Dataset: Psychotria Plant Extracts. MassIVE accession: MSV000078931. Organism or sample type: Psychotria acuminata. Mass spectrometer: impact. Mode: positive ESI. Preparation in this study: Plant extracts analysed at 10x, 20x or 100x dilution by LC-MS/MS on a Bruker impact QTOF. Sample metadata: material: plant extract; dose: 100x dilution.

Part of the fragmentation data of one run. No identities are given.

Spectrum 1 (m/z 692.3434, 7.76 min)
Peak m/z | int
164.0715 | 32
178.0854 | 13
264.1225 | 100
265.1261 | 18
266.1037 | 17
266.1346 | 13
278.1359 | 26
294.1333 | 28
308.1133 | 15
352.1646 | 13

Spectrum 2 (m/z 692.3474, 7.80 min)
Peak m/z | int
164.0727 | 30
171.1034 | 15
178.0890 | 22
264.1235 | 100
266.1032 | 34
278.1414 | 40
294.0930 | 20
295.1053 | 16
296.1185 | 29
308.1118 | 30

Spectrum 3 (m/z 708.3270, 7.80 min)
Peak m/z | int
178.0871 | 34
240.1273 | 24
249.1230 | 21
280.1161 | 100
281.1164 | 42
282.1372 | 20
293.1116 | 54
294.0975 | 27
336.1509 | 27
337.1613 | 21

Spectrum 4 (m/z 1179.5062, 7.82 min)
Peak m/z | int
230.0759 | 29
417.1823 | 7
552.2092 | 7
569.2236 | 31
570.2252 | 6
571.2411 | 9
583.2460 | 7
601.2489 | 100
602.2560 | 39
603.2384 | 9

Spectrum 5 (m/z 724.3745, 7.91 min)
Peak m/z | int
182.0833 | 10
196.0977 | 30
280.0833 | 6
296.1490 | 100
297.1512 | 23
307.1650 | 5
308.1051 | 8
310.1263 | 8
342.1344 | 6
351.1630 | 5

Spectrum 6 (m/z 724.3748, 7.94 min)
Peak m/z | int
164.0711 | 3
166.0845 | 5
182.0808 | 3
196.0963 | 13
266.1358 | 4
296.1492 | 100
297.1532 | 16
308.1091 | 3
351.1612 | 3
724.3838 | 3

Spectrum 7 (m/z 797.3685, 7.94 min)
Peak m/z | int
143.0713 | 8
146.0595 | 27
182.0815 | 39
188.0706 | 100
189.0736 | 24
196.0956 | 16
347.1364 | 8
369.1444 | 61
370.1451 | 11
384.1721 | 20

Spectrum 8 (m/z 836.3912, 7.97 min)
Peak m/z | int
164.0737 | 12
179.0703 | 6
234.1531 | 9
278.1388 | 100
279.1417 | 24
280.1472 | 9
576.2286 | 5
792.4005 | 8
793.4124 | 6
804.3031 | 6

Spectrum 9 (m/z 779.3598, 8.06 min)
Peak m/z | int
143.0735 | 11
144.0794 | 12
146.0589 | 36
147.0605 | 15
164.0712 | 18
188.0706 | 100
189.0698 | 16
351.1316 | 35
352.1309 | 11
353.1372 | 12

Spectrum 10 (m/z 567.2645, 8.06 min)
Peak m/z | int
106.0352 | 12
144.0808 | 12
155.0707 | 12
196.0975 | 100
199.0954 | 17
200.0919 | 18
206.0282 | 14
228.1224 | 97
240.1235 | 13
354.1691 | 13

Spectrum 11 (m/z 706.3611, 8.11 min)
Peak m/z | int
115.0567 | 10
164.0703 | 45
165.0716 | 13
262.0981 | 12
278.1371 | 100
279.1414 | 19
282.0957 | 14
292.1452 | 18
294.0952 | 38
312.1214 | 26

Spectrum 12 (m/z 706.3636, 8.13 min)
Peak m/z | int
164.0722 | 50
192.1022 | 11
278.1386 | 100
279.1450 | 28
280.1133 | 26
280.1598 | 11
294.0961 | 18
312.1222 | 26
318.0032 | 11
337.1409 | 19
